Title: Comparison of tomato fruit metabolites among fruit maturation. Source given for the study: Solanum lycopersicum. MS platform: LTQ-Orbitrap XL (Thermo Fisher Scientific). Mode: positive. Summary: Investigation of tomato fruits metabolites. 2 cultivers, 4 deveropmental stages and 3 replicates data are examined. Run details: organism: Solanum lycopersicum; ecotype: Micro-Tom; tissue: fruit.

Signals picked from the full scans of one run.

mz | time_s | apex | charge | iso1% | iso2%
773.649 | 746 | 4.1e4 | - | - | -
413.207 | 748 | 6.0e4 | - | - | -
274.201 | 749 | 1.4e5 | 1 | 16 | -
420.186 | 749 | 1.1e5 | - | - | -
527.286 | 749 | 1.0e5 | 1 | 36 | -
773.792 | 749 | 4.8e4 | - | - | -
340.197 | 751 | 7.0e4 | - | - | -
528.208 | 751 | 5.3e4 | - | - | -
901.922 | 751 | 4.4e4 | 3 | 233 | -
675.782 | 753 | 8.8e4 | 2 | 77 | -
308.173 | 753 | 5.1e4 | - | - | -
452.249 | 753 | 4.8e4 | - | - | -
635.248 | 754 | 1.2e5 | 1 | 30 | -
327.252 | 754 | 3.8e4 | - | - | -
628.245 | 756 | 9.3e4 | 1 | 33 | -
177.055 | 756 | 5.0e4 | - | - | -
155.003 | 756 | 4.7e4 | - | - | -
596.219 | 758 | 3.7e5 | 1 | 25 | 5
582.276 | 758 | 1.6e5 | 1 | 27 | -
336.155 | 758 | 9.7e4 | 2 | 36 | -
384.223 | 758 | 8.9e4 | 1 | 24 | -
271.202 | 758 | 4.1e4 | - | - | -
211.133 | 759 | 2.5e5 | - | - | -
382.207 | 759 | 1.4e5 | 1 | 17 | -
445.134 | 759 | 5.8e4 | 1 | 23 | -
205.143 | 759 | 4.4e4 | - | - | -
203.128 | 759 | 4.2e4 | - | - | -
445.116 | 759 | 4.1e4 | - | - | -
391.196 | 761 | 2.3e5 | 1 | 24 | -
436.254 | 761 | 8.9e4 | - | - | -
516.211 | 761 | 7.1e4 | - | - | -
330.137 | 761 | 6.4e4 | - | - | -
390.139 | 761 | 6.2e4 | 2 | 68 | -
373.113 | 761 | 5.7e4 | - | - | -
318.227 | 765 | 4.0e4 | - | - | -
461.228 | 767 | 7.4e4 | - | - | -
410.238 | 767 | 4.4e4 | - | - | -
295.102 | 769 | 3.6e5 | 1 | 11 | -
153.055 | 769 | 2.1e5 | - | - | -
492.207 | 769 | 1.5e5 | 1 | 21 | -
484.200 | 769 | 1.4e5 | 1 | 23 | -
285.097 | 769 | 1.3e5 | - | - | -
469.132 | 769 | 1.1e5 | 1 | 17 | -
702.297 | 769 | 9.6e4 | 1 | 33 | -
442.192 | 769 | 9.3e4 | 1 | 22 | -
447.150 | 769 | 8.9e4 | - | - | -
213.149 | 769 | 4.7e4 | - | - | -
407.155 | 769 | 4.6e4 | - | - | -
315.107 | 769 | 4.4e4 | - | - | -
198.647 | 769 | 4.0e4 | - | - | -
337.176 | 770 | 1.5e5 | 1 | 20 | -
219.149 | 772 | 2.5e5 | 1 | 14 | -
198.097 | 772 | 1.2e5 | - | - | -
204.087 | 772 | 1.1e5 | - | - | -
238.071 | 772 | 6.9e4 | - | - | -
235.176 | 772 | 5.4e4 | - | - | -
206.081 | 772 | 5.0e4 | - | - | -
218.081 | 772 | 4.6e4 | - | - | -
422.202 | 773 | 5.3e4 | - | - | -
252.087 | 775 | 1.2e5 | 1 | 18 | -
525.218 | 775 | 9.0e4 | 1 | 25 | -
153.127 | 775 | 5.2e4 | - | - | -
419.191 | 775 | 5.0e4 | - | - | -
542.244 | 775 | 4.8e4 | - | - | -
437.202 | 775 | 4.3e4 | - | - | -
692.346 | 775 | 3.9e4 | - | - | -
675.320 | 777 | 1.8e5 | 1 | 24 | -
201.112 | 777 | 5.6e4 | - | - | -
524.234 | 779 | 8.1e4 | 1 | 26 | -
462.176 | 781 | 2.8e5 | 1 | 33 | -
212.092 | 781 | 2.7e5 | - | - | -
166.086 | 781 | 2.2e5 | - | - | -
237.087 | 781 | 1.9e5 | - | - | -
254.102 | 781 | 1.5e5 | - | - | -
180.087 | 781 | 1.3e5 | - | - | -
444.165 | 781 | 1.2e5 | 1 | 24 | -
248.113 | 781 | 1.1e5 | - | - | -
195.085 | 781 | 8.8e4 | - | - | -
473.195 | 781 | 6.4e4 | - | - | -
231.106 | 781 | 5.9e4 | - | - | -
192.066 | 781 | 5.3e4 | - | - | -
224.055 | 781 | 4.3e4 | - | - | -
391.196 | 782 | 2.3e5 | 1 | 18 | -
163.060 | 782 | 1.8e5 | - | - | -
503.223 | 782 | 5.5e4 | 1 | 29 | -
104.071 | 782 | 5.4e4 | - | - | -
150.020 | 782 | 3.8e4 | - | - | -
444.270 | 784 | 6.4e4 | - | - | -
480.244 | 784 | 4.6e4 | - | - | -
462.233 | 786 | 4.2e4 | - | - | -
339.107 | 788 | 2.0e5 | 1 | 17 | -
548.234 | 788 | 9.7e4 | 1 | 29 | -
513.197 | 788 | 3.9e4 | - | - | -
387.128 | 790 | 1.6e5 | 1 | 15 | -
369.118 | 790 | 1.4e5 | 1 | 23 | -
207.065 | 790 | 1.2e5 | - | - | -
436.218 | 790 | 7.3e4 | - | - | -
364.233 | 790 | 4.9e4 | - | - | -
410.238 | 790 | 4.5e4 | - | - | -
376.233 | 790 | 4.4e4 | - | - | -
418.207 | 791 | 7.6e4 | - | - | -
635.248 | 791 | 5.8e4 | - | - | -
212.092 | 793 | 2.9e5 | 1 | 12 | -
166.086 | 793 | 2.2e5 | 1 | 8 | -
237.087 | 793 | 1.9e5 | 1 | 12 | -
163.060 | 793 | 1.8e5 | - | - | -
254.102 | 793 | 1.6e5 | 1 | 14 | -
180.087 | 793 | 1.4e5 | - | - | -
198.097 | 793 | 1.3e5 | - | - | -
248.113 | 793 | 1.2e5 | - | - | -
204.087 | 793 | 1.2e5 | - | - | -
238.071 | 793 | 7.6e4 | - | - | -
236.092 | 793 | 6.0e4 | - | - | -
104.071 | 793 | 5.3e4 | - | - | -
272.270 | 793 | 5.1e4 | - | - | -
192.066 | 793 | 5.1e4 | - | - | -
161.044 | 793 | 5.0e4 | - | - | -
130.526 | 793 | 4.4e4 | - | - | -
352.160 | 794 | 2.0e5 | 1 | 16 | -
264.147 | 794 | 7.3e4 | 2 | 39 | -
452.249 | 796 | 3.2e5 | 1 | 20 | -
337.187 | 796 | 1.5e5 | 1 | 17 | -
290.196 | 796 | 1.1e5 | 1 | 16 | -
207.102 | 798 | 1.8e5 | 1 | 14 | -
404.191 | 798 | 1.6e5 | 1 | 22 | -
387.165 | 798 | 1.2e5 | - | - | -
225.112 | 798 | 6.8e4 | - | - | -
561.193 | 798 | 5.7e4 | - | - | -
232.191 | 798 | 5.3e4 | - | - | -
171.149 | 800 | 2.1e5 | - | - | -
652.281 | 800 | 9.0e4 | 1 | 42 | -
357.118 | 800 | 6.9e4 | - | - | -
155.107 | 800 | 6.8e4 | - | - | -
374.145 | 800 | 4.9e4 | - | - | -
201.008 | 802 | 2.2e5 | - | - | -
141.959 | 802 | 1.2e5 | - | - | -
475.211 | 802 | 1.1e5 | 1 | 24 | -
125.986 | 802 | 5.8e4 | - | - | -
167.013 | 802 | 5.1e4 | - | - | -
172.133 | 802 | 3.8e4 | - | - | -
693.235 | 804 | 7.7e4 | 1 | 39 | -
235.185 | 804 | 5.9e4 | - | - | -
432.280 | 806 | 6.0e4 | - | - | -
459.216 | 806 | 5.2e4 | - | - | -
473.195 | 806 | 4.3e4 | - | - | -
295.102 | 807 | 4.2e4 | - | - | -
540.229 | 809 | 6.5e4 | - | - | -
166.086 | 811 | 2.2e5 | - | - | -
104.071 | 811 | 5.8e4 | - | - | -
198.097 | 813 | 1.5e5 | - | - | -
180.087 | 813 | 1.4e5 | - | - | -
209.117 | 813 | 7.1e4 | - | - | -
605.271 | 813 | 5.0e4 | - | - | -
757.219 | 815 | 1.4e5 | 1 | 38 | -
628.245 | 819 | 7.1e4 | 1 | 23 | -
434.202 | 820 | 8.0e4 | - | - | -
352.160 | 820 | 6.1e4 | - | - | -
282.097 | 820 | 5.7e4 | - | - | -
364.197 | 820 | 4.7e4 | - | - | -
465.281 | 822 | 1.7e5 | 1 | 19 | -
195.085 | 822 | 9.9e4 | - | - | -
236.092 | 822 | 7.1e4 | - | - | -
582.276 | 824 | 4.1e5 | 1 | 26 | 6
198.644 | 824 | 4.7e4 | - | - | -
473.134 | 824 | 3.9e4 | - | - | -
599.302 | 828 | 7.0e4 | - | - | -
459.216 | 830 | 2.4e5 | 1 | 21 | -
232.191 | 831 | 3.9e5 | 1 | 10 | -
437.202 | 831 | 1.3e5 | 1 | 22 | -
419.191 | 831 | 1.2e5 | 1 | 24 | -
153.127 | 831 | 9.7e4 | - | - | -
337.092 | 831 | 5.2e4 | - | - | -
480.244 | 831 | 4.2e4 | - | - | -
516.211 | 831 | 3.9e4 | - | - | -
198.641 | 833 | 4.2e4 | - | - | -
524.234 | 835 | 1.3e5 | 1 | 22 | -
475.211 | 835 | 8.6e4 | 1 | 23 | -
177.034 | 837 | 5.6e4 | - | - | -
368.155 | 839 | 3.1e5 | 1 | 15 | -
546.254 | 839 | 8.6e4 | 1 | 33 | -
387.129 | 840 | 2.4e5 | 1 | 19 | -
207.065 | 840 | 1.3e5 | 1 | 12 | -
284.018 | 840 | 9.2e4 | - | - | -
166.086 | 842 | 2.2e5 | - | - | -
198.097 | 842 | 1.3e5 | - | - | -
272.270 | 842 | 1.1e5 | 1 | 20 | -
195.085 | 842 | 9.8e4 | - | - | -
238.071 | 842 | 8.7e4 | - | - | -
197.081 | 842 | 8.2e4 | - | - | -
104.071 | 842 | 6.4e4 | - | - | -
146.081 | 842 | 5.3e4 | - | - | -
224.055 | 842 | 5.1e4 | - | - | -
474.176 | 845 | 1.6e5 | 1 | 25 | -
330.133 | 845 | 4.0e4 | - | - | -
652.281 | 847 | 5.4e4 | - | - | -
282.021 | 849 | 9.6e4 | - | - | -
408.259 | 849 | 7.0e4 | - | - | -
353.166 | 849 | 4.7e4 | 2 | 60 | -
180.087 | 852 | 1.5e5 | - | - | -
236.092 | 852 | 7.2e4 | - | - | -
